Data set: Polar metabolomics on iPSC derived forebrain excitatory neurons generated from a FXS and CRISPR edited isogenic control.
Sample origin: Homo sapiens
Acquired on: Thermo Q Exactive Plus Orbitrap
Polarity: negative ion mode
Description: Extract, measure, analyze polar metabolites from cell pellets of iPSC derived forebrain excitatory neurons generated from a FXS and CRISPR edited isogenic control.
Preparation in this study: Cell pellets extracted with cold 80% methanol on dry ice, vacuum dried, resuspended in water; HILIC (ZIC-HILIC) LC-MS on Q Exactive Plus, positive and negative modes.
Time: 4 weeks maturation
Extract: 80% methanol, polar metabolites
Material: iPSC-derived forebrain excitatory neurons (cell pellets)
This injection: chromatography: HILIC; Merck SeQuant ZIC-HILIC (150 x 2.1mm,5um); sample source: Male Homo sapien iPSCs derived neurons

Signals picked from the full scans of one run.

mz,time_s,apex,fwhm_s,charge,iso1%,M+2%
238.093,211,3.3e4,4,-,-,-
334.896,211,3.3e4,23,-,-,-
84.027,212,1.1e5,78,-,-,-
71.012,212,7.9e4,29,-,-,-
141.029,212,7.6e4,10,-,-,-
92.013,212,5.9e4,17,-,-,-
188.082,212,5.5e4,10,-,-,-
216.052,212,5.2e4,13,-,-,-
174.086,212,5.1e4,6,-,-,-
226.092,212,4.8e4,12,-,-,-
221.068,212,3.9e4,10,-,-,-
229.092,212,3.2e4,6,-,-,-
168.049,213,7.0e4,111,-,-,-
96.968,215,6.3e4,23,-,-,-
165.018,215,5.7e4,30,-,-,-
186.067,215,5.7e4,9,-,-,-
147.075,215,4.8e4,12,-,-,-
204.052,215,4.2e4,7,-,-,-
198.041,215,4.0e4,7,-,-,-
186.113,215,3.7e4,10,-,-,-
219.052,215,3.6e4,7,-,-,-
146.965,216,2.6e5,6,-,-,-
96.044,216,5.4e4,57,-,-,-
174.030,216,5.1e4,25,-,-,-
127.075,216,4.1e4,9,-,-,-
151.014,216,3.6e4,10,-,-,-
117.055,218,1.4e5,25,-,-,-
139.061,218,5.4e4,14,-,-,-
175.025,218,3.8e4,9,-,-,-
180.077,219,9.9e4,80,-,-,-
123.066,219,9.0e4,17,-,-,-
137.054,219,7.5e4,29,-,-,-
126.030,219,6.9e4,32,-,-,-
312.011,219,6.2e4,60,-,-,-
148.070,219,5.8e4,35,-,-,-
93.027,219,5.7e4,7,-,-,-
141.020,219,5.3e4,12,-,-,-
125.071,219,4.9e4,19,-,-,-
83.032,219,4.8e4,9,-,-,-
136.039,219,4.6e4,12,-,-,-
190.081,219,4.6e4,7,-,-,-
181.072,219,4.4e4,7,-,-,-
207.052,219,4.2e4,7,-,-,-
140.071,219,3.6e4,6,-,-,-
165.030,219,3.2e4,7,-,-,-
176.065,221,5.8e4,14,-,-,-
192.041,221,3.6e4,12,-,-,-
122.966,222,4.4e4,12,-,-,-
220.101,222,4.2e4,6,-,-,-
794.556,224,3.9e4,6,-,-,-
189.041,227,9.2e4,120,-,-,-
76.987,227,6.6e4,23,-,-,-
99.055,227,5.8e4,6,-,-,-
124.014,227,5.4e4,22,-,-,-
168.077,227,5.1e4,30,-,-,-
127.014,227,4.9e4,9,-,-,-
117.020,228,2.7e5,16,-,-,-
93.044,228,2.4e5,23,-,-,-
95.060,228,1.1e5,120,-,-,-
100.998,228,1.1e5,16,-,-,-
115.014,228,1.1e5,46,-,-,-
97.003,228,1.1e5,62,-,-,-
119.035,228,9.6e4,64,-,-,-
121.059,228,9.1e4,64,-,-,-
178.073,228,8.4e4,62,-,-,-
84.019,228,8.1e4,45,-,-,-
246.100,228,7.7e4,9,-,-,-
109.003,228,7.6e4,25,-,-,-
168.041,228,7.5e4,26,-,-,-
176.093,228,7.3e4,23,-,-,-
216.052,228,6.3e4,17,-,-,-
268.095,228,6.3e4,9,-,-,-
119.048,228,6.2e4,59,-,-,-
129.045,228,5.5e4,12,-,-,-
201.041,228,5.3e4,26,-,-,-
138.055,228,5.1e4,25,-,-,-
160.087,228,4.8e4,6,-,-,-
214.092,228,4.8e4,16,-,-,-
207.052,228,4.5e4,6,-,-,-
148.014,228,4.3e4,6,-,-,-
151.014,228,4.3e4,16,-,-,-
166.017,228,4.2e4,7,-,-,-
192.066,228,4.1e4,16,-,-,-
269.080,228,4.1e4,4,-,-,-
233.068,228,4.0e4,13,-,-,-
119.070,228,3.9e4,7,-,-,-
113.023,228,3.8e4,6,-,-,-
103.029,228,3.7e4,7,-,-,-
228.100,228,3.7e4,9,-,-,-
224.069,228,3.4e4,4,-,-,-
279.112,228,3.3e4,4,-,-,-
162.959,229,1.1e5,88,-,-,-
197.057,229,6.8e4,48,-,-,-
106.980,229,6.2e4,39,-,-,-
180.041,229,5.6e4,43,-,-,-
126.019,231,7.4e4,52,-,-,-
109.051,231,7.0e4,9,-,-,-
174.041,231,6.8e4,57,-,-,-
188.046,231,6.6e4,19,-,-,-
139.014,231,6.4e4,55,-,-,-
163.070,231,5.5e4,25,-,-,-
120.032,231,5.3e4,33,-,-,-
162.041,231,5.0e4,10,-,-,-
93.027,231,4.8e4,26,-,-,-
107.031,231,4.7e4,9,-,-,-
179.093,231,4.5e4,9,-,-,-
186.067,231,3.9e4,7,-,-,-
139.006,231,3.3e4,10,-,-,-
468.129,231,1.5e5,6,-,-,-
398.087,231,1.5e5,6,-,-,-
150.055,232,2.3e5,14,-,-,-
118.004,232,9.9e4,81,-,-,-
106.036,232,8.7e4,20,-,-,-
215.057,232,6.2e4,39,-,-,-
171.030,232,6.1e4,16,-,-,-
144.066,232,6.1e4,45,-,-,-
141.030,232,5.9e4,52,-,-,-
152.082,232,5.9e4,58,-,-,-
145.059,232,5.8e4,43,-,-,-
93.019,232,5.3e4,39,-,-,-
151.039,232,5.0e4,9,-,-,-
163.050,232,4.4e4,17,-,-,-
262.085,232,3.6e4,4,-,-,-
152.001,234,2.1e5,17,-,-,-
220.101,234,3.9e4,7,-,-,-
117.020,235,2.2e5,6,-,-,-
134.059,235,4.6e4,7,-,-,-
113.023,235,3.9e4,9,-,-,-
185.154,235,3.5e4,7,-,-,-
247.095,235,3.2e4,6,-,-,-
155.107,235,3.2e4,6,-,-,-
144.019,237,1.1e5,62,-,-,-
189.089,237,7.4e4,45,-,-,-
215.068,237,6.4e4,80,-,-,-
192.041,237,3.2e4,6,-,-,-
178.081,238,4.3e4,6,-,-,-
73.016,240,7.8e4,75,-,-,-
127.039,240,5.7e4,25,-,-,-
76.987,240,5.7e4,6,-,-,-
224.104,241,1.9e5,25,1,12,-
100.984,241,8.5e4,88,-,-,-
155.070,241,6.8e4,16,-,-,-
94.037,241,3.5e4,7,-,-,-
126.055,242,4.1e4,14,-,-,-
190.081,242,3.6e4,7,-,-,-
136.990,244,1.5e5,12,-,-,-
259.095,244,5.6e4,28,-,-,-
124.014,244,5.4e4,22,-,-,-
194.056,244,4.5e4,6,-,-,-
103.029,244,3.9e4,14,-,-,-
77.013,244,3.5e4,7,-,-,-
144.043,244,3.4e4,6,-,-,-
117.020,245,2.1e5,12,-,-,-
84.044,245,6.2e4,48,-,-,-
139.061,245,6.1e4,20,-,-,-
176.093,245,5.6e4,25,-,-,-
206.068,245,5.1e4,12,-,-,-
110.071,245,4.8e4,17,-,-,-
163.070,245,4.4e4,7,-,-,-
154.025,245,3.6e4,10,-,-,-
117.055,245,3.3e4,12,-,-,-
80.010,247,4.4e4,12,-,-,-
132.867,247,4.0e4,6,-,-,-
78.958,247,3.4e4,6,-,-,-
178.025,247,3.2e4,12,-,-,-
216.052,250,7.0e4,22,-,-,-
227.068,250,6.9e4,33,-,-,-
199.098,250,5.7e4,22,-,-,-
107.060,250,5.1e4,23,-,-,-
162.041,250,4.6e4,10,-,-,-
211.062,250,4.1e4,14,-,-,-
148.990,250,3.8e4,7,-,-,-
232.120,250,3.5e4,4,-,-,-
178.081,250,3.3e4,13,-,-,-
106.029,251,5.0e4,9,-,-,-
115.039,253,1.8e5,33,-,-,-
106.036,253,6.1e4,9,-,-,-
228.052,253,4.1e4,17,-,-,-
134.894,253,4.0e4,9,-,-,-
160.014,253,3.4e4,9,-,-,-
222.078,253,9.2e4,30,-,-,-
103.039,254,7.2e4,25,-,-,-
137.054,254,5.5e4,64,-,-,-
123.038,254,3.7e4,7,-,-,-
220.084,256,6.9e4,17,-,-,-
148.070,256,6.5e4,43,-,-,-
131.060,256,6.2e4,7,-,-,-
176.065,256,5.9e4,54,-,-,-
155.045,256,5.7e4,54,-,-,-
165.018,256,5.4e4,22,-,-,-
174.030,256,5.0e4,26,-,-,-
188.046,256,4.7e4,9,-,-,-
94.037,256,4.6e4,12,-,-,-
204.052,256,4.4e4,22,-,-,-
171.030,256,4.1e4,14,-,-,-
103.029,256,3.8e4,9,-,-,-
124.059,256,3.7e4,10,-,-,-
217.109,256,3.4e4,7,-,-,-
228.932,257,1.0e5,57,-,-,-
136.998,257,5.7e4,48,-,-,-
201.041,257,4.6e4,32,-,-,-
198.041,257,4.4e4,6,-,-,-
156.066,257,3.3e4,9,-,-,-
205.092,257,3.2e4,7,-,-,-
199.081,258,5.7e4,58,-,-,-
163.025,258,4.4e4,9,-,-,-
168.077,258,4.3e4,20,-,-,-
141.091,258,3.2e4,7,-,-,-
164.001,260,1.3e5,13,-,-,-
125.071,260,4.8e4,9,-,-,-
175.025,260,4.7e4,9,-,-,-
76.987,260,4.4e4,6,-,-,-
194.905,260,3.4e4,10,-,-,-
122.966,261,4.6e4,41,-,-,-
117.020,263,2.1e5,7,-,-,-
215.057,263,7.8e4,20,-,-,-
106.036,263,7.4e4,7,-,-,-
217.084,263,7.3e4,14,-,-,-
151.070,263,7.1e4,59,-,-,-
188.082,263,6.5e4,17,-,-,-
197.057,263,6.5e4,10,-,-,-
124.014,263,5.0e4,13,-,-,-
92.978,263,4.2e4,9,-,-,-
129.045,263,4.1e4,6,-,-,-
135.049,263,4.0e4,7,-,-,-
93.019,263,3.9e4,10,-,-,-
232.120,263,3.7e4,6,-,-,-
217.073,264,1.0e5,139,-,-,-
106.043,264,7.7e4,10,-,-,-
208.062,264,6.4e4,30,-,-,-
131.060,264,6.0e4,7,-,-,-
186.067,264,5.1e4,17,-,-,-
120.032,264,4.0e4,12,-,-,-
110.071,264,3.9e4,13,-,-,-
221.067,264,3.9e4,4,-,-,-
179.093,264,3.9e4,9,-,-,-
214.092,264,3.8e4,7,-,-,-
190.081,264,3.8e4,20,-,-,-
325.108,264,3.4e4,22,-,-,-
148.014,264,3.2e4,6,-,-,-
126.055,266,4.4e4,16,-,-,-
167.107,266,3.8e4,19,-,-,-
132.011,267,9.2e4,16,-,-,-
221.104,267,7.2e4,19,-,-,-
92.013,267,4.7e4,46,-,-,-
152.082,267,3.9e4,7,-,-,-
86.939,267,3.2e4,7,-,-,-
92.977,269,9.7e4,13,-,-,-
115.058,269,9.4e4,23,-,-,-
72.992,269,7.4e4,52,-,-,-
112.970,269,5.2e4,6,-,-,-
94.037,269,4.4e4,12,-,-,-
220.059,269,9.0e4,16,-,-,-
154.086,271,7.6e4,87,-,-,-
218.113,271,6.2e4,12,-,-,-
185.111,273,8.6e4,330,-,-,-
180.041,273,5.3e4,25,-,-,-
96.044,273,4.4e4,16,-,-,-
185.154,273,3.9e4,27,-,-,-
355.149,273,3.2e4,13,-,-,-
218.094,274,7.1e4,17,-,-,-
106.043,274,6.4e4,6,-,-,-
124.039,274,4.7e4,54,-,-,-
125.054,274,3.7e4,6,-,-,-
131.070,274,3.5e4,6,-,-,-
117.020,276,2.4e5,4,-,-,-
187.073,276,1.1e5,17,-,-,-
146.046,276,9.5e4,7,-,-,-
230.068,276,8.7e4,16,-,-,-
123.066,276,8.0e4,13,-,-,-
106.036,276,6.9e4,6,-,-,-
151.070,276,6.5e4,6,-,-,-
186.067,276,6.3e4,9,-,-,-
149.071,276,6.2e4,94,-,-,-
201.041,276,6.0e4,23,-,-,-
124.014,276,5.0e4,10,-,-,-
76.987,276,4.9e4,6,-,-,-
245.079,276,4.7e4,4,-,-,-
145.059,276,4.2e4,7,-,-,-
112.003,276,4.1e4,13,-,-,-
221.067,276,4.1e4,6,-,-,-
204.052,276,4.0e4,25,-,-,-
153.066,276,3.9e4,9,-,-,-
182.012,276,3.8e4,7,-,-,-
103.029,276,3.8e4,9,-,-,-
109.051,276,3.8e4,7,-,-,-
110.071,276,3.6e4,7,-,-,-
251.069,276,3.5e4,4,-,-,-
228.100,276,3.2e4,4,-,-,-
429.191,276,3.5e4,22,-,-,-
303.081,277,1.5e5,22,1,8,-
244.084,277,8.9e4,34,-,-,-
119.048,277,6.8e4,12,-,-,-
219.100,277,6.0e4,17,-,-,-
190.081,277,5.3e4,6,-,-,-
109.003,277,5.2e4,13,-,-,-
256.095,277,4.1e4,12,-,-,-
175.098,277,4.0e4,7,-,-,-
151.039,277,3.9e4,12,-,-,-
459.197,277,1.2e5,14,-,-,-
318.029,277,4.3e4,23,-,-,-
88.039,279,2.7e5,32,-,-,-
240.085,279,2.5e5,20,1,3,-
146.081,279,1.8e5,23,-,-,-
281.099,279,1.2e5,28,-,-,-
262.067,279,9.5e4,23,-,-,-
115.002,279,9.1e4,23,-,-,-
322.077,280,4.6e4,30,-,-,-
117.019,282,1.8e5,6,-,-,-
243.081,282,1.7e5,18,-,-,-
208.062,282,5.9e4,16,-,-,-
206.068,282,5.1e4,35,-,-,-
129.045,282,5.0e4,6,-,-,-
139.061,282,4.8e4,23,-,-,-
93.019,282,4.4e4,16,-,-,-
186.041,283,6.6e4,83,-,-,-
137.071,283,5.3e4,12,-,-,-
141.020,283,5.3e4,13,-,-,-
187.098,283,5.1e4,6,-,-,-
188.082,283,5.0e4,6,-,-,-
176.093,283,4.9e4,16,-,-,-
137.939,283,4.8e4,10,-,-,-
151.070,283,4.6e4,6,-,-,-
163.070,283,4.5e4,6,-,-,-
256.120,283,4.2e4,32,-,-,-
147.019,283,3.9e4,6,-,-,-
155.045,283,3.9e4,9,-,-,-
127.014,283,3.8e4,19,-,-,-
324.047,283,4.6e4,10,-,-,-
122.966,284,4.5e4,12,-,-,-
167.931,286,4.7e4,10,-,-,-
106.980,287,5.1e4,16,-,-,-
84.044,287,4.5e4,10,-,-,-
125.071,287,4.2e4,10,-,-,-
163.050,287,4.1e4,13,-,-,-
96.976,287,3.6e4,9,-,-,-
190.036,287,3.3e4,9,-,-,-
117.020,289,1.8e5,9,-,-,-
106.044,289,7.0e4,9,-,-,-
106.043,289,5.5e4,7,-,-,-
194.056,289,3.8e4,10,-,-,-
130.050,290,2.0e5,22,-,-,-
166.017,290,8.4e4,27,-,-,-
210.088,290,7.5e4,23,-,-,-
136.998,290,4.5e4,9,-,-,-
181.050,292,2.7e5,19,-,-,-
178.073,292,6.2e4,53,-,-,-
405.165,292,4.7e4,10,1,18,-
151.039,292,4.5e4,13,-,-,-
192.041,292,4.2e4,19,-,-,-
226.109,293,8.8e4,22,-,-,-
112.050,293,8.2e4,37,-,-,-
249.089,293,8.1e4,9,-,-,-
214.109,293,6.6e4,7,-,-,-
106.036,293,6.3e4,9,-,-,-
231.100,293,6.2e4,23,-,-,-
208.062,293,6.1e4,11,-,-,-
258.100,293,5.6e4,26,-,-,-
234.099,293,5.2e4,22,-,-,-
186.066,293,5.2e4,7,-,-,-
211.062,293,5.2e4,9,-,-,-
245.116,293,4.9e4,4,-,-,-
176.065,293,4.6e4,9,-,-,-
226.092,293,4.5e4,16,-,-,-
107.060,293,4.4e4,7,-,-,-
110.071,293,4.4e4,11,-,-,-
256.084,293,4.3e4,95,-,-,-
279.100,293,4.2e4,9,-,-,-
254.080,293,4.2e4,6,-,-,-
171.030,293,3.7e4,7,-,-,-
260.115,293,3.6e4,4,-,-,-
287.126,293,3.4e4,4,-,-,-
298.106,293,3.2e4,9,-,-,-
310.143,293,3.1e4,4,-,-,-
235.073,293,6.6e4,14,-,-,-
314.101,295,6.8e4,10,-,-,-
343.073,295,5.3e4,17,1,19,-
129.045,295,4.7e4,7,-,-,-
71.012,295,4.1e4,6,-,-,-
236.124,295,3.2e4,23,-,-,-
164.064,296,2.0e5,14,-,-,-
144.029,296,9.1e4,16,-,-,-
194.905,296,6.5e4,36,-,-,-
182.012,296,6.5e4,6,-,-,-
353.115,296,5.7e4,17,-,-,-
170.081,296,5.1e4,7,-,-,-
167.107,296,4.7e4,12,-,-,-
243.062,297,9.6e4,16,-,-,-
139.006,297,5.7e4,27,-,-,-
217.084,297,5.4e4,33,-,-,-
220.101,297,4.5e4,10,-,-,-
279.039,297,3.8e4,11,-,-,-
578.187,297,3.7e4,14,-,-,-
255.124,297,3.4e4,4,-,-,-
180.066,299,2.6e5,13,-,-,-
338.037,299,1.5e5,20,1,20,-
255.100,299,1.5e5,26,-,-,-
375.160,299,1.2e5,15,1,27,-
165.068,299,1.0e5,13,-,-,-
146.045,299,9.8e4,13,-,-,-
